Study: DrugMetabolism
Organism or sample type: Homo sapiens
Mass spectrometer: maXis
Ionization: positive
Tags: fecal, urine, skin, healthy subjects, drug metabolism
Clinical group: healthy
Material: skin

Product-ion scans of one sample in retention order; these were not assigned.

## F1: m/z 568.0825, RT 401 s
peaks <- data.frame(mass = c(87.040, 99.073, 108.080, 115.070, 117.086, 118.089, 133.967, 137.102, 145.098, 148.118, 157.031, 173.123, 175.131, 195.141, 217.178, 225.184, 231.151, 233.172, 239.234, 289.196, 291.203, 299.308, 309.224, 310.312, 316.257, 327.333, 332.074, 336.868, 379.295, 425.306, 485.393, 486.394, 565.443, 565.490, 565.615, 566.582),
  int = c(29, 14, 59, 25, 100, 8, 9, 39, 9, 8, 8, 12, 58, 11, 10, 10, 9, 39, 19, 9, 8, 21, 15, 8, 10, 8, 10, 9, 11, 15, 49, 15, 12, 30, 11, 18))

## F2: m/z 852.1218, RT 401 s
peaks <- data.frame(mass = c(87.037, 99.073, 101.090, 108.081, 115.071, 117.086, 137.103, 157.117, 159.133, 166.125, 175.130, 176.137, 195.145, 204.155, 224.167, 231.161, 233.173, 234.176, 262.195, 271.196, 291.214, 291.717, 292.220, 309.226, 320.236, 349.259, 349.755, 367.268, 407.288, 416.294, 425.310, 436.322, 483.370, 541.391, 599.437, 657.477),
  int = c(16, 30, 26, 51, 48, 100, 36, 58, 15, 49, 93, 11, 41, 27, 13, 13, 91, 11, 75, 13, 82, 25, 10, 12, 21, 17, 12, 10, 10, 11, 14, 12, 14, 37, 17, 13))

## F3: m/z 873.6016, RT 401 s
peaks <- data.frame(mass = c(99.076, 115.073, 117.090, 153.048, 157.101, 186.121, 233.166, 244.164, 270.101, 371.111, 447.289, 447.810, 467.305, 505.333, 554.373, 621.420, 677.443, 679.423, 679.495, 680.455, 735.455, 736.517, 738.505, 795.493, 828.312, 834.207, 853.604, 857.458, 862.529, 866.612, 870.122, 871.060, 871.125, 871.279, 871.622, 873.602),
  int = c(2, 2, 2, 1, 3, 3, 2, 2, 1, 2, 3, 2, 2, 1, 2, 2, 2, 2, 1, 3, 1, 1, 1, 2, 1, 1, 2, 1, 2, 2, 2, 2, 7, 2, 5, 100))

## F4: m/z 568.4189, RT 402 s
peaks <- data.frame(mass = c(79.059, 87.037, 99.074, 108.080, 109.082, 115.072, 117.086, 119.097, 133.082, 137.103, 153.973, 157.118, 166.125, 175.130, 204.157, 215.160, 233.117, 233.173, 253.195, 282.283, 286.924, 309.337, 310.307, 327.340, 328.347, 333.163, 349.244, 367.263, 395.366, 411.365, 485.379, 486.383, 493.469, 541.396, 565.567, 566.587),
  int = c(16, 19, 25, 37, 14, 40, 100, 12, 12, 65, 10, 28, 50, 66, 10, 9, 13, 74, 10, 21, 9, 10, 11, 12, 9, 11, 12, 14, 12, 9, 47, 31, 9, 13, 34, 10))

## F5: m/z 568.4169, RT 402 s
peaks <- data.frame(mass = c(79.057, 87.038, 99.078, 101.089, 108.080, 115.069, 117.086, 118.090, 137.104, 166.119, 175.129, 176.137, 204.148, 211.073, 233.170, 261.939, 262.202, 291.220, 292.215, 300.313, 309.247, 310.224, 310.305, 327.329, 349.258, 350.260, 411.373, 412.367, 425.313, 483.346, 484.355, 485.375, 486.385, 547.573, 565.572, 566.482),
  int = c(9, 13, 15, 10, 84, 17, 100, 11, 68, 10, 54, 17, 9, 10, 38, 8, 10, 11, 8, 12, 12, 12, 11, 15, 23, 8, 20, 11, 10, 10, 9, 34, 20, 8, 12, 9))

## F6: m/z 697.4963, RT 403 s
peaks <- data.frame(mass = c(99.077, 101.091, 117.086, 118.091, 157.102, 175.130, 186.121, 196.135, 233.170, 244.163, 247.826, 267.173, 273.182, 286.853, 322.204, 342.227, 369.254, 379.235, 380.240, 380.740, 389.251, 409.269, 409.773, 438.285, 438.786, 447.288, 467.305, 467.810, 495.315, 496.329, 496.830, 525.353, 554.372, 583.393, 611.401, 679.445),
  int = c(19, 17, 100, 17, 15, 36, 22, 16, 27, 26, 53, 21, 19, 21, 15, 20, 19, 27, 23, 15, 30, 55, 22, 51, 27, 25, 59, 21, 22, 34, 16, 31, 16, 16, 15, 16))

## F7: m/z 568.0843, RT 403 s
peaks <- data.frame(mass = c(87.037, 87.060, 99.074, 101.093, 108.081, 115.072, 117.086, 137.103, 157.121, 158.125, 166.124, 167.125, 173.093, 173.118, 174.117, 175.130, 176.135, 195.149, 233.176, 239.236, 281.301, 282.273, 291.218, 310.314, 327.336, 349.260, 355.071, 407.301, 411.365, 419.377, 425.301, 485.252, 485.386, 486.378, 565.569, 566.568),
  int = c(31, 8, 16, 19, 96, 32, 100, 48, 28, 9, 25, 17, 9, 13, 8, 83, 19, 13, 43, 10, 11, 9, 9, 12, 8, 15, 7, 15, 73, 10, 9, 8, 47, 35, 20, 20))

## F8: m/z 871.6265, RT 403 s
peaks <- data.frame(mass = c(87.036, 157.096, 159.136, 175.131, 179.068, 186.122, 284.217, 302.210, 302.710, 331.229, 357.705, 389.266, 407.368, 410.299, 447.312, 505.335, 563.378, 564.393, 621.413, 667.489, 679.462, 727.482, 737.503, 795.543, 812.528, 853.575, 869.147, 869.668, 870.112, 871.629),
  int = c(21, 11, 15, 27, 10, 33, 10, 14, 10, 30, 13, 13, 12, 10, 17, 27, 9, 10, 21, 11, 21, 10, 11, 12, 11, 12, 19, 10, 19, 100))

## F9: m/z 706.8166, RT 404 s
peaks <- data.frame(mass = c(87.037, 97.060, 99.076, 108.079, 115.070, 117.086, 137.102, 157.122, 166.124, 175.131, 186.122, 224.164, 232.800, 233.110, 233.172, 247.830, 248.162, 262.195, 283.266, 291.217, 325.223, 365.135, 366.142, 383.264, 425.313, 438.289, 447.292, 465.336, 466.800, 564.390, 621.424, 699.174, 699.514, 704.497, 704.836, 706.817),
  int = c(6, 4, 5, 13, 6, 30, 16, 6, 5, 30, 11, 5, 5, 4, 21, 5, 7, 4, 6, 8, 4, 77, 8, 5, 4, 9, 6, 4, 4, 5, 5, 6, 4, 6, 5, 100))

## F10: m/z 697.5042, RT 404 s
peaks <- data.frame(mass = c(108.082, 115.071, 117.086, 175.132, 186.124, 228.812, 233.169, 244.163, 247.831, 267.178, 273.188, 302.206, 325.893, 371.240, 380.240, 389.251, 390.254, 409.270, 409.766, 437.279, 438.289, 438.795, 447.292, 467.305, 467.810, 468.314, 496.325, 525.349, 554.362, 583.393, 603.409, 613.407, 621.419, 641.428, 670.457, 679.459),
  int = c(26, 45, 90, 68, 47, 38, 34, 62, 41, 27, 43, 28, 27, 27, 62, 47, 25, 88, 27, 42, 100, 36, 35, 82, 44, 25, 29, 70, 35, 34, 30, 25, 35, 26, 26, 31))

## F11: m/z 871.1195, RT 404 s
peaks <- data.frame(mass = c(115.073, 117.081, 159.118, 179.071, 197.120, 206.141, 233.180, 237.214, 244.168, 255.231, 271.206, 273.188, 291.229, 302.208, 310.228, 331.193, 389.256, 447.310, 448.296, 466.305, 484.350, 495.742, 505.337, 514.350, 561.358, 679.470, 730.778, 738.500, 757.545, 777.515, 789.100, 850.561, 853.584, 868.795, 871.121),
  int = c(22, 18, 16, 17, 17, 38, 16, 21, 17, 16, 22, 19, 16, 36, 16, 27, 19, 18, 20, 23, 20, 16, 22, 17, 17, 18, 15, 16, 16, 15, 21, 16, 17, 18, 100))

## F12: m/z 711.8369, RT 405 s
peaks <- data.frame(mass = c(81.024, 87.037, 99.075, 101.091, 108.082, 115.071, 117.086, 137.102, 149.073, 157.119, 166.125, 173.111, 175.130, 176.132, 186.120, 195.147, 204.153, 215.138, 233.170, 244.161, 273.189, 278.213, 303.232, 311.889, 365.136, 366.138, 389.246, 483.352, 505.343, 563.380, 564.384, 621.403, 679.459, 703.130, 709.834, 710.142),
  int = c(15, 20, 54, 21, 47, 23, 87, 16, 12, 23, 22, 16, 63, 17, 31, 14, 26, 19, 17, 45, 29, 12, 13, 13, 100, 84, 15, 20, 23, 18, 16, 21, 38, 13, 15, 44))
